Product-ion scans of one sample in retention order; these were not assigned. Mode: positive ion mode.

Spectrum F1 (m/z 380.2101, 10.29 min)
140.0653	13
142.9781	10
149.0169	10
153.0227	10
155.9846	10
174.9904	27
175.9940	8
185.0421	9
189.0044	30
195.0689	11
199.0100	9
203.0035	8
203.0373	8
207.0712	8
209.0802	10
215.0329	8
221.0842	10
226.0433	8
231.0316	9
233.0823	8
241.0785	16
245.0581	10
255.0680	9
265.2328	11
269.2229	10
289.1385	11
295.1379	8
319.2141	10
335.2846	9
337.1652	22
339.1831	28
355.7965	8
357.1977	100
359.1857	24
370.3141	14
378.3040	14

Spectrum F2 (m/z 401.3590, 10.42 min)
99.0708	7
109.1010	100
110.1030	18
121.0640	7
127.1105	17
133.1075	9
144.0870	6
151.1272	7
154.9450	5
175.1145	12
184.0734	18
185.0724	8
188.9955	9
201.0639	7
239.9957	7
270.7698	7
312.8219	7
315.2708	7
327.1575	6
353.8326	9
354.9258	7
355.3317	10
365.3118	9
365.3559	14
366.3491	9
380.7443	6
381.2933	6
383.3539	23
385.2162	6
389.2467	11
389.7750	8
390.2326	7
390.2574	10
390.7679	10
399.2532	9
399.2966	6

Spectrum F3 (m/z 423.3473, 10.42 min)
123.1132	8
124.9986	12
130.9901	6
154.9711	8
157.9339	5
166.2008	5
184.0782	10
205.0154	6
211.0071	7
213.1048	7
217.1174	6
225.0405	6
231.9598	6
233.1942	5
233.8200	4
233.9621	5
266.9503	5
268.9375	5
281.1997	5
294.1809	6
313.2095	5
327.7898	4
332.0298	5
337.1695	4
339.1880	6
367.0330	5
371.2550	6
375.8719	5
385.0409	5
388.2553	6
390.2121	10
400.0209	5
407.3340	7
421.0927	4
421.2413	5
423.3430	100

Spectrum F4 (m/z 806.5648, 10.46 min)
124.9995	7
146.9818	4
184.0731	100
185.0802	4
339.2987	2
341.3115	3
547.4641	4
549.4799	2
623.5010	9
624.5125	3
625.5146	2
747.4797	3
804.5591	4

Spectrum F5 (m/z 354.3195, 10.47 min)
75.0236	7
77.0070	6
87.0422	8
115.9692	8
117.0741	7
118.0711	9
128.1050	6
143.0858	5
175.1441	5
184.0750	100
185.0794	12
239.2395	8
243.2127	4
250.7715	5
255.2084	9
257.9313	7
264.2255	7
264.2705	23
284.0388	6
301.2367	8
303.1874	7
316.2878	12
331.2601	15
331.3086	21
332.3083	6
333.8409	6
343.2921	29
343.7809	12
352.2803	7
352.3130	8
354.3185	22

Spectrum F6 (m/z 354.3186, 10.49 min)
77.0031	6
93.0373	10
95.0868	11
109.1057	8
113.0762	27
115.9631	9
121.1009	6
124.9946	9
131.0804	9
184.0737	100
208.2114	7
211.2014	6
234.1894	10
235.1304	4
239.2199	9
264.2694	23
265.2756	7
287.9493	7
307.2195	8
310.3083	5
313.2973	7
331.2985	31
332.3068	17
333.3070	8
334.2720	6
335.2082	6
343.2812	38
343.7881	9
345.2940	7
349.3086	17
351.8322	6

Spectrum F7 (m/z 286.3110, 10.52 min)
80.9486	14
85.0997	12
88.0730	9
116.9736	16
119.9651	10
137.0231	9
137.1350	15
155.8905	8
175.8792	6
179.0320	15
210.8824	27
217.8739	9
220.8705	12
228.9834	7
230.8875	13
231.8861	12
232.9035	8
238.8738	25
239.2478	10
245.1176	7
251.9036	24
261.8919	48
263.8866	10
264.9634	13
265.8990	17
266.0700	6
270.1844	9
270.9132	10
279.9098	32
283.9030	16
284.2995	7
286.3090	100

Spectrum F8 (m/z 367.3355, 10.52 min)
81.0703	12
93.0678	5
117.0701	5
121.1013	9
123.1173	6
131.0838	10
133.1002	15
138.0387	6
140.1484	6
145.1021	16
147.1146	13
151.0259	5
157.1016	8
158.1025	5
159.1212	11
160.1231	6
173.0099	5
184.0764	6
189.1661	6
215.9320	5
227.1840	5
238.9963	7
247.2425	5
247.2567	8
255.2102	12
261.2527	5
264.2689	5
284.2874	6
299.2804	5
301.2896	7
307.0270	7
325.3062	7
348.3603	9
365.1403	7
365.1918	12
367.3381	100

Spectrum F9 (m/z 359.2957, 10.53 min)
81.0698	24
83.0753	8
97.1032	19
99.1120	10
118.9656	9
119.0834	8
123.1121	21
140.0693	10
149.1289	11
184.0722	29
184.1191	13
203.1833	13
207.1344	19
229.1598	13
229.1994	14
231.2062	9
261.1826	8
265.2176	7
270.3057	5
275.1984	7
289.2234	9
310.1343	8
317.2408	8
317.9582	10
320.7807	12
335.8084	8
341.2750	8
341.2939	10
342.3243	8
343.2271	7
350.2970	7
357.2315	10
359.2928	100

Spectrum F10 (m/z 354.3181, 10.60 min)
83.0850	4
86.0934	5
95.0153	4
95.0593	4
97.0944	5
99.0661	6
99.1153	4
118.9115	5
131.0795	5
145.0991	5
184.0727	100
185.0772	7
195.1408	4
202.9022	4
213.2057	4
239.2344	4
263.1393	2
264.2694	27
265.2693	21
266.2829	8
294.2303	4
306.8920	6
311.2921	3
313.2936	6
314.3022	7
325.8347	3
329.2895	3
331.3060	26
332.3066	5
333.3035	4
338.3337	4
343.2850	8
343.7856	8
344.8073	5
351.8488	5
354.3217	36

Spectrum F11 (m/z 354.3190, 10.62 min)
77.0038	5
78.9834	5
81.0662	5
85.1012	3
86.0946	5
93.0350	10
97.0960	10
117.0729	5
124.9990	13
126.0667	10
133.9710	5
134.0647	5
134.9648	4
147.0854	6
184.0747	100
185.0738	11
197.1572	5
224.1986	7
239.2410	5
240.2423	5
264.2649	30
265.2702	10
280.2698	4
310.3032	3
313.2927	9
315.2878	5
325.8221	4
329.9747	4
331.2984	25
333.7693	5
333.8307	4
342.2078	5
343.2815	21
348.8427	6
349.3116	4
350.3119	5

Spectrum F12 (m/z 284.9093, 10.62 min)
97.1020	26
111.0819	22
116.9733	31
139.0968	22
141.1202	38
170.0231	28
175.1508	32
190.8781	24
217.8883	32
230.1400	40
233.8861	24
249.9160	25
260.0937	39
261.8986	100
270.2795	38
279.9041	65
280.9003	35
281.8870	25
283.0587	25
283.2071	32
283.2828	79

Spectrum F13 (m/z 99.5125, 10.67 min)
88.0014	8
89.1243	7
97.0103	77
97.5069	8
99.5124	100

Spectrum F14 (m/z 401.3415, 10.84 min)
86.0900	6
95.0810	4
119.0844	6
125.0008	10
137.1305	5
145.0104	5
157.1047	5
167.0328	5
167.1430	5
175.1405	5
184.0739	15
192.9353	7
195.9425	8
199.0407	4
199.1447	7
207.1009	6
235.0934	4
247.2403	7
250.0776	4
257.9989	7
270.9589	5
296.8133	8
303.2698	5
330.2108	6
333.1789	7
341.3164	8
365.3031	5
370.7365	6
379.7611	7
380.7592	4
383.3218	8
389.7825	10
390.2652	16
394.7587	6
399.2242	8
401.3414	100

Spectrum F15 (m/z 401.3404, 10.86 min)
111.1131	11
113.1349	12
117.9556	11
137.0957	13
137.9655	11
143.9819	21
153.0236	11
157.1016	10
165.9900	13
184.0726	13
185.0423	10
188.9999	10
207.9294	13
208.9564	11
211.0729	12
225.1076	14
238.0870	11
247.2439	15
272.0187	17
278.1053	10
302.1575	16
311.1823	16
334.8155	12
341.1745	10
352.8359	10
357.2325	12
364.1471	12
372.2410	14
382.1517	12
388.7637	18
390.2703	12
392.2620	11
393.7413	13
399.2340	12
399.7590	14
401.3384	100

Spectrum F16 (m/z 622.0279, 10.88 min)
87.0468	5
142.0287	5
175.1334	4
184.0716	4
186.9642	4
203.1304	4
226.9734	4
258.2951	7
264.2694	9
264.9274	4
265.2674	4
271.9294	4
289.9395	5
306.8188	4
311.0033	4
329.9593	7
331.9479	4
351.9583	8
393.9612	5
413.9766	7
432.7348	6
451.1448	4
459.2737	5
478.5670	6
509.5159	4
539.9517	7
540.0117	5
546.9984	4
600.1888	6
618.2227	5
619.3604	13
619.4286	5
620.3405	6
620.3781	4
620.4235	5
622.0273	100

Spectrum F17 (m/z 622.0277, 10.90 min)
93.0670	3
109.1006	5
115.9633	3
126.0551	5
131.0851	4
219.0918	4
232.9203	3
243.2833	4
243.9402	3
245.9437	4
246.9128	4
249.0470	3
250.9056	4
269.9382	5
271.9816	3
291.9406	6
316.9522	3
346.9069	4
393.9768	3
415.0759	3
417.2515	4
469.3196	3
477.9884	3
520.0013	4
539.6695	4
540.0068	4
545.9351	5
561.6967	4
563.1210	4
573.3560	5
597.6737	4
619.3600	5
619.4305	6
620.3657	10
620.4744	11
622.0275	100

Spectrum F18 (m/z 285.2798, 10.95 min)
81.0638	31
89.0601	31
95.0877	25
97.0657	19
101.0417	18
113.1334	20
116.9704	22
123.1063	27
133.9715	25
177.1668	21
187.1630	21
194.8900	19
210.8849	23
211.8863	19
219.8997	29
220.8722	11
228.8924	17
232.8639	21
233.8919	12
235.8993	56
238.8766	44
243.2858	24
243.8873	16
244.8782	22
247.9023	20
248.8936	19
251.9223	28
256.8893	71
261.8947	100
262.9308	17
279.9078	39
280.8898	22
281.9052	18
283.2714	29

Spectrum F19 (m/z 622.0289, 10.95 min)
125.9883	3
168.9728	5
184.0766	6
185.0708	3
192.9694	3
203.1248	3
221.9400	5
227.9179	2
239.1291	3
266.9203	4
267.9464	4
271.9283	3
272.2851	3
284.8195	3
290.9338	4
310.8517	4
311.9560	3
327.1335	4
331.9557	7
339.3068	3
350.0239	3
351.9641	5
419.2417	3
435.7773	3
476.0012	4
477.9927	10
478.9346	4
506.3566	4
536.9911	3
540.0040	3
576.1852	3
619.3600	11
619.8767	3
620.4005	3
620.4597	9
622.0270	100

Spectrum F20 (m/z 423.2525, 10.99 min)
144.9942	12
156.9810	20
158.9880	30
167.0151	17
167.0413	20
169.0211	19
171.0358	12
173.0125	23
174.9854	23
175.0094	19
176.9975	26
181.0521	18
189.0064	30
190.1306	15
191.0231	40
199.0235	17
203.0212	15
217.0170	17
225.0969	12
249.1204	15
267.2617	14
305.7715	13
341.2032	12
351.7287	12
359.2119	31
360.2209	13
369.1528	14
377.2191	80
379.2296	12
382.2274	21
395.2307	100
397.2225	29
398.2164	17
400.1520	16
400.2367	36
402.2298	32

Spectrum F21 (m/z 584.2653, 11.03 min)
101.0459	3
140.9835	3
142.0583	2
162.0827	2
193.0900	2
196.1012	6
211.0906	8
211.1256	3
212.0931	2
223.0900	3
225.1065	4
226.1064	4
227.1233	5
254.1336	2
257.1366	7
286.1353	5
286.7918	3
297.1300	3
299.1400	100
300.1466	15
301.1552	3
303.1383	2
331.1666	2
446.4509	2
450.8469	4
503.8725	2
510.3044	3
511.2349	3
537.5378	2
538.2681	2
569.6358	2
581.2886	2
581.4228	3
582.2641	6
582.3673	5
584.2631	22

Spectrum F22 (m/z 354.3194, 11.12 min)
77.0073	14
81.0688	15
85.1018	10
86.0922	10
95.0863	7
103.0748	10
109.1025	30
115.9643	23
132.0897	9
133.1001	12
138.1371	12
148.0878	14
184.0734	100
185.0746	13
186.9510	9
239.2079	9
240.2477	10
263.2353	11
264.2704	22
265.2703	14
270.2746	12
278.1994	5
310.3206	16
311.2879	16
312.3272	17
313.2870	29
331.2711	8
331.2978	14
331.8271	10
332.3083	14
333.2986	6
336.2361	10
336.3348	9
343.2818	11
351.8332	6
352.1803	13

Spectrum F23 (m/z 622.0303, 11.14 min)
87.0433	5
88.0445	4
91.8723	3
98.9828	4
108.0838	4
115.0721	4
125.9903	4
158.9637	3
166.0057	3
166.1322	4
175.1348	11
177.0024	4
184.0720	4
191.9629	4
233.1644	4
243.9350	8
247.9240	3
251.1844	3
291.2231	6
301.2106	3
335.3323	3
387.3666	4
393.9656	8
414.7353	6
415.9744	4
455.9896	4
498.1833	3
516.3113	4
540.0143	4
558.0222	7
566.2200	6
606.5920	4
619.3580	6
620.3252	3
620.3678	4
622.0311	100

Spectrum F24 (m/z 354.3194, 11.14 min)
75.0242	21
77.0079	7
87.0673	8
87.0994	7
95.0830	16
109.1025	14
117.0744	13
124.9993	10
131.0876	13
143.0925	22
147.0799	8
149.1042	11
184.0736	100
264.2717	36
266.2877	5
267.2953	8
270.2805	9
284.2969	12
289.1144	8
313.2924	12
329.7559	6
330.8869	18
331.3088	43
331.9491	13
332.8951	15
334.3452	8
335.3087	9
345.7952	9
352.2213	10
352.3354	15
354.3225	28

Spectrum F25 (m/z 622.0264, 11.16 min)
87.0422	20
88.0501	4
102.0495	5
115.9560	5
117.0925	5
147.0023	5
193.0123	6
240.0277	5
245.9308	6
245.9956	5
265.9557	7
267.9386	7
269.2230	4
279.1256	6
288.9348	7
288.9925	5
291.9306	6
309.9587	5
331.9569	5
337.0649	5
349.9617	5
351.0037	4
351.9590	5
393.9747	9
411.9795	6
471.3290	5
475.9993	12
477.9886	9
530.2208	4
538.6645	4
539.9996	6
540.7990	4
573.3601	9
619.3679	14
620.3774	12
622.0322	100

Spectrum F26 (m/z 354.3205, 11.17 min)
99.1167	15
109.0975	10
113.0564	11
118.0694	9
165.1652	13
174.1048	11
179.1312	10
184.0723	100
198.7686	8
264.2588	17
265.2705	31
267.2898	11
268.2172	6
291.2295	10
293.2008	10
297.2072	10
312.2304	9
314.2969	12
318.7572	9
331.2132	9
331.3039	26
332.3013	9
333.2990	6
338.3307	8
343.2890	12
352.2236	26
352.3498	13
354.3250	51

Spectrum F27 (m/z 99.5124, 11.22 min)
88.0046	15
97.0080	69
99.5149	100

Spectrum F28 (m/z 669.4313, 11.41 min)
87.0442	18
89.0496	2
121.0301	2
156.1877	2
159.1194	3
168.0451	3
184.0775	3
194.1192	2
199.0990	2
200.1165	3
229.1404	2
230.9759	2
258.1637	4
341.1968	2
355.2465	3
438.3006	2
473.1639	2
481.3096	2
487.3359	3
533.0732	3
589.8774	3
646.4333	4
646.9139	3
647.4296	2
649.4202	2
661.4650	2
666.5943	3
666.9544	28
667.4585	8
669.4324	100

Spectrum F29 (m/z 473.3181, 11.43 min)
147.1103	2
167.0025	3
173.0365	3
191.1784	3
195.0959	3
211.0851	3
249.0652	23
250.0722	15
263.2269	3
298.7249	4
304.8161	2
305.0756	2
305.1288	42
306.1320	16
307.1002	2
320.0313	5
332.7643	4
348.7970	5
351.1009	3
361.1945	91
362.1891	10
362.9488	3
363.1218	2
363.1963	3
413.1620	4
413.2462	3
417.1580	3
417.2551	32
418.2553	16
422.2182	3
427.2564	3
439.0996	4
457.2447	3
471.1615	3
471.3308	19
473.3210	100

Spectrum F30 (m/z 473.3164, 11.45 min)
97.0989	12
120.0828	12
153.0150	15
173.0403	24
184.9261	11
231.0541	17
245.0300	13
249.0613	17
250.0687	18
257.9991	7
284.0937	15
305.1314	51
306.1250	12
359.1274	7
361.1939	57
362.1990	22
383.2477	17
401.0030	8
417.2600	25
418.2646	11
430.9827	8
434.0052	11
451.7418	10
452.7878	15
459.0487	12
469.8400	6
471.3231	33
471.5008	8
473.3154	100

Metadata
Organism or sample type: Mus musculus
Instrument: maXis
Sample: treatment: poly I:C, Streptococcus; material: fetal intestine
Study: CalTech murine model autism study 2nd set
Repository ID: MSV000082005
